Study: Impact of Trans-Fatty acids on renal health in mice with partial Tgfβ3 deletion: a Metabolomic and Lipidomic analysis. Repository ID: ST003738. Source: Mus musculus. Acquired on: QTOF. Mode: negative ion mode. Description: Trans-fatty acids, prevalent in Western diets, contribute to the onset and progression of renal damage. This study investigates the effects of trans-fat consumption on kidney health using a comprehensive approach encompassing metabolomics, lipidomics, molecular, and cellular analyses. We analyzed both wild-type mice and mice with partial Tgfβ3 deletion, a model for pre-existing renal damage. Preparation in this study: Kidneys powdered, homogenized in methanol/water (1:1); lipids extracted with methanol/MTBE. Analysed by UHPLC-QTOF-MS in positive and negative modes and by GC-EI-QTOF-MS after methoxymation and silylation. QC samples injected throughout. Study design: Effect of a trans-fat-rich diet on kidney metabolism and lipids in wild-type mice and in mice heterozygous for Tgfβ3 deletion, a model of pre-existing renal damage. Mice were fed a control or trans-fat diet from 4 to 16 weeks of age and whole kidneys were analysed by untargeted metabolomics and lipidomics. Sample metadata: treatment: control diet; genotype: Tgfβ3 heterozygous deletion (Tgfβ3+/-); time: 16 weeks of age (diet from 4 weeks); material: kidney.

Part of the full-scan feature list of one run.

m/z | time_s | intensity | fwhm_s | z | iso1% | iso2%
967.633 | 1083 | 4.4e3 | 22 | - | - | -
802.572 | 1083 | 4.1e3 | 21 | 1 | 48 | -
899.646 | 1084 | 1.2e4 | 26 | 1 | 58 | -
1018.740 | 1084 | 1.0e4 | 12 | 1 | 59 | 23
831.661 | 1085 | 1.2e5 | 22 | 1 | 48 | 12
309.963 | 1094 | 6.0e3 | 410 | - | - | -
678.604 | 1099 | 6.0e3 | 13 | 1 | 53 | 15
906.634 | 1102 | 3.6e4 | 16 | 1 | 54 | 25
765.520 | 1106 | 6.4e3 | 11 | 1 | 60 | 22
666.604 | 1107 | 3.2e4 | 11 | 1 | 46 | 11
384.983 | 1107 | 3.9e3 | 272 | - | - | -
383.982 | 1114 | 1.4e4 | 271 | - | - | -
856.687 | 1121 | 1.6e4 | 11 | - | - | -
692.620 | 1122 | 4.9e4 | 11 | 1 | 47 | 12
791.536 | 1122 | 9.2e3 | 12 | 1 | 52 | -
781.508 | 1122 | 4.9e3 | 12 | 1 | 59 | 68
709.610 | 1123 | 4.5e3 | 11 | 1 | 45 | -
682.591 | 1123 | 4.4e3 | 11 | - | - | -
857.677 | 1126 | 1.2e5 | 56 | 1 | 49 | -
925.662 | 1127 | 1.2e4 | 60 | 1 | 57 | -
890.639 | 1128 | 1.9e4 | 17 | 1 | 54 | 22
993.649 | 1129 | 4.3e3 | 59 | - | - | -
877.700 | 1139 | 5.1e3 | 37 | 1 | 56 | -
692.621 | 1141 | 9.8e4 | 12 | 1 | 45 | 11
791.537 | 1141 | 1.6e4 | 12 | 1 | 54 | 17
781.508 | 1141 | 9.9e3 | 11 | 1 | 47 | 42
682.592 | 1141 | 8.6e3 | 12 | 1 | 43 | 41
709.610 | 1142 | 7.7e3 | 12 | 1 | 50 | 16
774.556 | 1142 | 3.9e3 | 13 | 1 | 54 | 84
845.675 | 1146 | 1.9e4 | 42 | 1 | 52 | -
712.645 | 1147 | 5.8e3 | 12 | 1 | 48 | 14
680.620 | 1149 | 1.0e4 | 13 | 1 | 46 | -
458.002 | 1167 | 4.2e3 | 243 | - | - | -
373.954 | 1168 | 5.4e3 | 209 | 1 | 31 | 46
927.677 | 1183 | 1.3e4 | 47 | 1 | 58 | -
995.664 | 1183 | 4.8e3 | 48 | - | - | -
859.692 | 1185 | 1.1e5 | 38 | 1 | 49 | 12
180.974 | 1187 | 3.8e3 | 6 | - | - | -
694.636 | 1189 | 9.4e4 | 11 | 1 | 44 | 11
793.552 | 1189 | 1.5e4 | 11 | 1 | 48 | 15
783.523 | 1189 | 8.6e3 | 12 | 1 | 52 | 41
684.606 | 1190 | 6.9e3 | 11 | 1 | 49 | 40
711.625 | 1190 | 6.9e3 | 11 | 1 | 45 | 15
100.934 | 1292 | 2.2e4 | 1104 | - | - | -
101.950 | 1362 | 1.0e4 | 129 | - | - | -
281.986 | 1362 | 6.9e3 | 128 | - | - | -
230.986 | 1363 | 5.8e4 | 655 | - | - | -
342.980 | 1363 | 8.0e3 | 88 | 1 | 10 | 36
194.989 | 1363 | 6.0e3 | 176 | - | - | -
381.980 | 1364 | 6.9e3 | 171 | - | - | -
431.976 | 1365 | 6.9e3 | 132 | - | - | -
330.980 | 1366 | 1.2e5 | 107 | 1 | 7 | -
494.969 | 1366 | 7.8e3 | 179 | 1 | 15 | -
444.973 | 1366 | 4.8e3 | 116 | - | - | -
394.976 | 1366 | 4.4e3 | 105 | - | - | -
544.966 | 1367 | 1.2e4 | 230 | - | - | -
280.983 | 1368 | 1.1e5 | 127 | - | - | -
380.977 | 1368 | 8.3e4 | 159 | - | - | -
430.973 | 1368 | 6.9e4 | 415 | - | - | -
480.970 | 1368 | 5.6e4 | 462 | 1 | 10 | -
392.976 | 1368 | 5.6e3 | 76 | - | - | -
118.993 | 1370 | 4.3e3 | 176 | - | - | -
594.963 | 1371 | 1.5e4 | 591 | - | - | -
530.967 | 1372 | 4.4e4 | 663 | 1 | 11 | -
168.989 | 1373 | 3.8e3 | 172 | - | - | -
278.987 | 1376 | 4.2e3 | 170 | - | - | -
228.990 | 1378 | 4.0e3 | 183 | - | - | -
581.966 | 1379 | 4.1e3 | 736 | - | - | -
98.955 | 1382 | 4.8e3 | 703 | - | - | -
745.955 | 1382 | 3.9e3 | 532 | - | - | -
156.997 | 1394 | 9.5e3 | 134 | - | - | -
101.950 | 1423 | 8.5e3 | 32 | - | - | -
88.970 | 1491 | 4.7e3 | 696 | - | - | -
101.941 | 1512 | 1.7e4 | 801 | - | - | -
180.974 | 1514 | 5.6e3 | 15 | - | - | -
235.927 | 1527 | 9.5e3 | 772 | - | - | -
125.873 | 1534 | 1.0e4 | 483 | - | - | -
101.950 | 1537 | 9.8e3 | 147 | - | - | -
156.895 | 1548 | 4.5e3 | 315 | - | - | -
242.943 | 1559 | 6.8e3 | 754 | - | - | -
180.974 | 1565 | 5.7e3 | 14 | - | - | -
180.974 | 1594 | 6.8e3 | 40 | - | - | -
249.978 | 1607 | 4.2e3 | 785 | - | - | -
127.870 | 1612 | 7.1e3 | 479 | - | - | -
101.950 | 1615 | 8.9e3 | 70 | - | - | -
304.913 | 1641 | 6.5e3 | 674 | - | - | -
101.950 | 1670 | 8.9e3 | 22 | - | - | -
101.950 | 1698 | 8.5e3 | 22 | - | - | -
101.950 | 1719 | 8.6e3 | 6 | - | - | -
91.913 | 1724 | 7.2e3 | 961 | - | - | -
101.950 | 1729 | 8.7e3 | 11 | - | - | -
145.933 | 1766 | 1.4e4 | 736 | - | - | -
136.984 | 1790 | 5.4e3 | 381 | - | - | -
101.950 | 1796 | 8.7e3 | 80 | - | - | -
373.953 | 1796 | 4.5e3 | 290 | - | - | -
383.982 | 1801 | 8.7e3 | 301 | - | - | -
101.950 | 1874 | 8.5e3 | 59 | - | - | -
126.881 | 1884 | 3.8e3 | 524 | - | - | -
180.974 | 1887 | 8.3e3 | 310 | - | - | -
101.950 | 1889 | 8.2e3 | 11 | - | - | -
132.868 | 1895 | 3.8e3 | 366 | - | - | -
134.865 | 1905 | 4.4e3 | 393 | - | - | -
316.948 | 1938 | 6.6e3 | 43 | - | - | -
248.961 | 1939 | 8.5e3 | 53 | - | - | -
119.036 | 1940 | 6.8e3 | 1054 | - | - | -
384.935 | 1940 | 4.1e3 | 44 | - | - | -
967.002 | 1942 | 1.8e4 | 1231 | - | - | -
805.984 | 1950 | 4.2e3 | 1101 | - | - | -
966.001 | 1951 | 1.0e5 | 1200 | - | - | -
104.929 | 1956 | 4.1e3 | 33 | - | - | -
213.056 | 1961 | 2.4e4 | 8 | 1 | 14 | 34
93.035 | 1961 | 1.0e4 | 8 | - | - | -
317.082 | 1961 | 7.1e3 | 8 | - | - | -
204.941 | 1961 | 5.1e3 | 87 | - | - | -
159.894 | 1961 | 4.0e3 | 100 | - | - | -
121.030 | 1962 | 2.4e4 | 8 | 1 | 7 | -
289.087 | 1962 | 2.3e4 | 9 | 1 | 21 | -
292.983 | 1962 | 1.1e4 | 64 | - | - | -
347.093 | 1962 | 1.1e4 | 8 | - | - | -
92.027 | 1962 | 8.1e3 | 7 | - | - | -
189.932 | 1962 | 8.1e3 | 37 | - | - | -
197.061 | 1962 | 7.9e3 | 7 | - | - | -
162.893 | 1962 | 6.4e3 | 103 | - | - | -
160.893 | 1962 | 4.5e3 | 103 | - | - | -
151.040 | 1962 | 4.4e3 | 8 | - | - | -
158.979 | 1963 | 1.7e4 | 19 | - | - | -
114.989 | 1963 | 1.4e4 | 13 | - | - | -
101.950 | 1963 | 1.3e4 | 109 | - | - | -
242.986 | 1963 | 9.5e3 | 57 | - | - | -
320.886 | 1963 | 8.8e3 | 7 | - | - | -
409.108 | 1963 | 7.4e3 | 9 | 1 | 30 | 19
319.890 | 1963 | 6.7e3 | 6 | - | - | -
174.956 | 1964 | 7.2e4 | 8 | 1 | 4 | -
130.966 | 1964 | 4.4e4 | 7 | 1 | 3 | -
304.914 | 1964 | 2.4e4 | 4 | 1 | 10 | -
288.936 | 1964 | 9.3e3 | 5 | 1 | 25 | 24
192.990 | 1964 | 8.2e3 | 46 | - | - | -
136.984 | 1964 | 4.4e3 | 13 | - | - | -
132.868 | 1965 | 4.2e3 | 17 | - | - | -
485.140 | 1967 | 4.2e3 | 9 | 1 | 41 | -
125.873 | 1968 | 5.7e3 | 10 | - | - | -
144.992 | 1968 | 5.0e3 | 18 | - | - | -
127.870 | 1968 | 4.2e3 | 9 | - | - | -
96.961 | 1969 | 7.0e3 | 14 | - | - | -
99.926 | 1969 | 5.2e3 | 20 | - | - | -
142.993 | 1970 | 4.7e3 | 77 | - | - | -
223.028 | 1971 | 4.5e3 | 12 | 1 | 18 | -
112.986 | 1973 | 2.2e4 | 786 | - | - | -
442.973 | 1975 | 5.1e3 | 67 | - | - | -
492.970 | 1975 | 3.9e3 | 71 | - | - | -
384.935 | 1976 | 4.6e3 | 29 | - | - | -
248.961 | 1977 | 7.8e3 | 36 | - | - | -
316.948 | 1979 | 6.0e3 | 35 | - | - | -
1035.991 | 1986 | 9.6e3 | 775 | - | - | -
394.891 | 1986 | 5.2e3 | 38 | 1 | 16 | 60
104.929 | 1987 | 4.1e3 | 39 | - | - | -
102.934 | 1988 | 9.3e3 | 41 | - | - | -
1033.990 | 1998 | 3.5e5 | 792 | - | - | -
102.975 | 2002 | 4.7e3 | 182 | - | - | -
1034.991 | 2003 | 6.3e4 | 777 | - | - | -
190.929 | 2006 | 2.1e4 | 40 | - | - | -
146.938 | 2007 | 3.2e4 | 36 | 1 | 5 | -
102.949 | 2007 | 3.0e4 | 36 | 1 | 4 | -
58.959 | 2007 | 9.0e3 | 31 | - | - | -
158.979 | 2008 | 1.8e4 | 11 | - | - | -
221.947 | 2008 | 1.1e4 | 762 | 1 | 12 | -
322.886 | 2008 | 4.4e3 | 9 | - | - | -
159.982 | 2008 | 4.0e3 | 33 | - | - | -
320.886 | 2009 | 1.9e4 | 9 | - | - | -
288.936 | 2009 | 1.6e4 | 7 | 1 | 20 | 21
114.989 | 2009 | 1.4e4 | 11 | 1 | 16 | 15
319.889 | 2009 | 1.0e4 | 7 | - | - | -
92.920 | 2009 | 7.2e3 | 20 | - | - | -
795.952 | 2009 | 4.1e3 | 65 | - | - | -
174.956 | 2010 | 9.1e4 | 8 | 1 | 4 | -
130.966 | 2010 | 5.3e4 | 8 | 1 | 3 | -
304.914 | 2010 | 3.6e4 | 7 | 1 | 9 | 7
844.946 | 2010 | 2.7e4 | 62 | 1 | 16 | -
134.865 | 2010 | 8.1e3 | 9 | - | - | -
132.868 | 2010 | 6.9e3 | 9 | - | - | -
180.900 | 2010 | 4.9e3 | 11 | - | - | -
434.871 | 2010 | 4.7e3 | 6 | - | - | -
894.942 | 2011 | 2.4e4 | 54 | 1 | 19 | -
126.881 | 2011 | 1.3e4 | 14 | - | - | -
91.912 | 2011 | 1.2e4 | 21 | - | - | -
191.947 | 2011 | 7.8e3 | 8 | - | - | -
136.910 | 2011 | 6.4e3 | 11 | - | - | -
135.904 | 2011 | 4.9e3 | 18 | - | - | -
132.960 | 2011 | 4.9e3 | 67 | - | - | -
164.928 | 2011 | 4.8e3 | 10 | - | - | -
955.970 | 2011 | 4.7e3 | 68 | 1 | 28 | -
146.960 | 2011 | 4.1e3 | 7 | - | - | -
278.913 | 2011 | 3.9e3 | 7 | - | - | -
321.901 | 2011 | 3.9e3 | 5 | - | - | -
944.939 | 2012 | 1.9e4 | 59 | 1 | 21 | -
780.950 | 2012 | 1.4e4 | 63 | 1 | 17 | -
830.947 | 2012 | 1.2e4 | 30 | 1 | 18 | -
128.878 | 2012 | 9.3e3 | 13 | - | - | -
307.856 | 2012 | 5.7e3 | 7 | - | - | -
93.910 | 2012 | 5.2e3 | 21 | - | - | -
217.862 | 2012 | 4.7e3 | 8 | - | - | -
173.871 | 2012 | 4.4e3 | 6 | - | - | -
338.874 | 2012 | 4.2e3 | 6 | - | - | -
880.944 | 2013 | 9.1e3 | 15 | 1 | 16 | -
930.940 | 2013 | 5.3e3 | 28 | - | - | -
378.981 | 2013 | 4.4e3 | 7 | - | - | -
278.987 | 2014 | 7.0e3 | 8 | - | - | -
228.992 | 2014 | 6.2e3 | 6 | - | - | -
328.983 | 2014 | 5.6e3 | 7 | - | - | -
888.936 | 2014 | 4.6e3 | 16 | - | - | -
890.951 | 2014 | 3.8e3 | 7 | - | - | -
330.981 | 2015 | 1.9e5 | 7 | 1 | 7 | -
280.984 | 2015 | 1.8e5 | 8 | 1 | 6 | -
380.977 | 2015 | 1.4e5 | 8 | 1 | 8 | -
430.974 | 2015 | 1.3e5 | 7 | 1 | 9 | -
230.987 | 2015 | 1.2e5 | 7 | 1 | 5 | -
130.993 | 2015 | 7.7e4 | 7 | 1 | 3 | -
180.989 | 2015 | 5.8e4 | 8 | 1 | 4 | -
265.148 | 2015 | 1.8e4 | 19 | 1 | 19 | 5
494.970 | 2015 | 1.3e4 | 8 | 1 | 10 | -
98.955 | 2015 | 8.1e3 | 14 | - | - | -
144.872 | 2015 | 6.3e3 | 6 | - | - | -
172.992 | 2015 | 6.1e3 | 7 | - | - | -
297.153 | 2015 | 5.7e3 | 16 | - | - | -
233.861 | 2015 | 5.2e3 | 9 | 1 | 23 | 68
394.976 | 2015 | 4.4e3 | 10 | - | - | -
125.873 | 2016 | 1.1e5 | 10 | - | - | -
480.971 | 2016 | 1.0e5 | 9 | 1 | 10 | -
160.842 | 2016 | 1.0e5 | 5 | 1 | 2 | 84
530.968 | 2016 | 8.1e4 | 9 | 1 | 10 | -
127.870 | 2016 | 7.6e4 | 10 | - | - | -
580.964 | 2016 | 5.5e4 | 15 | 1 | 11 | -
197.808 | 2016 | 4.3e4 | 4 | - | - | -
195.811 | 2016 | 3.7e4 | 4 | - | - | -
644.960 | 2016 | 3.2e4 | 24 | 1 | 13 | -
164.836 | 2016 | 2.9e4 | 5 | - | - | -
594.964 | 2016 | 2.6e4 | 9 | 1 | 13 | -
199.805 | 2016 | 2.2e4 | 4 | - | - | -
311.169 | 2016 | 2.0e4 | 14 | 1 | 20 | 6
544.967 | 2016 | 1.9e4 | 9 | 1 | 14 | -
156.997 | 2016 | 1.6e4 | 8 | 1 | 9 | -
289.906 | 2016 | 1.4e4 | 5 | 1 | 22 | 76
129.868 | 2016 | 1.2e4 | 10 | - | - | -
141.868 | 2016 | 1.0e4 | 6 | - | - | -
179.841 | 2016 | 8.2e3 | 4 | - | - | -
168.990 | 2016 | 8.1e3 | 19 | - | - | -
309.174 | 2016 | 8.0e3 | 14 | 1 | 18 | -
215.887 | 2016 | 7.5e3 | 6 | - | - | -
200.864 | 2016 | 6.9e3 | 5 | - | - | -
275.824 | 2016 | 6.3e3 | 4 | - | - | -
444.973 | 2016 | 6.2e3 | 8 | - | - | -
181.838 | 2016 | 6.1e3 | 4 | - | - | -
123.878 | 2016 | 6.1e3 | 11 | - | - | -
143.865 | 2016 | 5.9e3 | 8 | - | - | -
273.828 | 2016 | 5.6e3 | 5 | - | - | -
158.847 | 2016 | 5.5e3 | 5 | - | - | -
217.884 | 2016 | 5.2e3 | 5 | - | - | -
238.859 | 2016 | 5.0e3 | 8 | - | - | -
202.860 | 2016 | 4.9e3 | 6 | - | - | -
216.894 | 2016 | 4.5e3 | 5 | - | - | -
353.202 | 2016 | 4.0e3 | 16 | 1 | 21 | -
205.841 | 2016 | 4.0e3 | 7 | - | - | -
201.802 | 2016 | 3.9e3 | 4 | - | - | -
630.961 | 2017 | 4.0e4 | 16 | 1 | 13 | -
325.185 | 2017 | 4.0e4 | 10 | 1 | 21 | 6
694.956 | 2017 | 3.4e4 | 24 | 1 | 16 | -
744.953 | 2017 | 3.1e4 | 58 | 1 | 16 | -
363.925 | 2017 | 9.2e3 | 6 | 1 | 24 | 68
293.180 | 2017 | 8.4e3 | 10 | 1 | 18 | -
180.917 | 2017 | 5.5e3 | 18 | - | - | -
600.969 | 2017 | 4.2e3 | 12 | - | - | -
680.957 | 2018 | 3.0e4 | 20 | 1 | 13 | -
794.949 | 2018 | 2.5e4 | 64 | - | - | -
339.200 | 2018 | 9.1e3 | 12 | 1 | 21 | -
254.937 | 2018 | 7.9e3 | 14 | 1 | 28 | 39
181.926 | 2018 | 7.7e3 | 14 | - | - | -
838.939 | 2018 | 5.6e3 | 49 | 1 | 21 | -
225.916 | 2018 | 4.6e3 | 17 | - | - | -
730.954 | 2019 | 2.1e4 | 62 | 1 | 15 | -
373.954 | 2019 | 1.7e4 | 14 | 1 | 25 | 44
299.935 | 2019 | 7.1e3 | 13 | 1 | 19 | 40
328.957 | 2019 | 6.6e3 | 14 | 1 | 30 | -
638.953 | 2026 | 1.7e4 | 14 | 1 | 13 | -
688.950 | 2026 | 1.6e4 | 16 | 1 | 16 | -
588.956 | 2026 | 1.6e4 | 14 | 1 | 13 | -
538.959 | 2026 | 1.5e4 | 15 | 1 | 14 | -
488.963 | 2026 | 1.2e4 | 15 | 1 | 12 | -
118.993 | 2026 | 6.6e3 | 55 | - | - | -
438.966 | 2027 | 8.4e3 | 14 | 1 | 12 | -
149.004 | 2027 | 5.7e3 | 47 | - | - | -
738.947 | 2028 | 1.4e4 | 19 | 1 | 15 | -
162.983 | 2028 | 1.1e4 | 79 | - | - | -
388.969 | 2028 | 4.7e3 | 18 | 1 | 13 | -
166.994 | 2028 | 4.0e3 | 52 | - | - | -
110.984 | 2029 | 1.6e4 | 130 | - | - | -
226.998 | 2030 | 1.8e4 | 131 | - | - | -
206.973 | 2030 | 1.6e4 | 63 | - | - | -
92.994 | 2030 | 1.5e4 | 103 | - | - | -
788.943 | 2030 | 7.4e3 | 32 | 1 | 22 | -
180.973 | 2031 | 3.6e4 | 108 | 1 | 5 | -
154.975 | 2031 | 1.4e4 | 198 | - | - | -
352.858 | 2031 | 6.1e3 | 76 | - | - | -
136.984 | 2032 | 3.9e4 | 107 | 1 | 4 | -
191.954 | 2033 | 4.4e3 | 150 | - | - | -
235.944 | 2034 | 9.2e3 | 127 | - | - | -
147.965 | 2034 | 5.6e3 | 109 | - | - | -
236.953 | 2035 | 7.9e3 | 31 | - | - | -
155.989 | 2037 | 7.3e3 | 28 | - | - | -
154.991 | 2037 | 5.9e3 | 194 | - | - | -
200.998 | 2038 | 4.2e3 | 128 | - | - | -
108.989 | 2039 | 5.2e3 | 127 | - | - | -
152.979 | 2044 | 5.7e3 | 140 | - | - | -
229.011 | 2054 | 6.0e3 | 221 | - | - | -
128.975 | 2057 | 4.2e3 | 223 | - | - | -
248.081 | 2076 | 3.9e3 | 69 | - | - | -
303.030 | 2087 | 5.1e3 | 245 | - | - | -
213.056 | 2393 | 6.7e3 | 8 | - | - | -
121.029 | 2395 | 4.2e3 | 9 | - | - | -
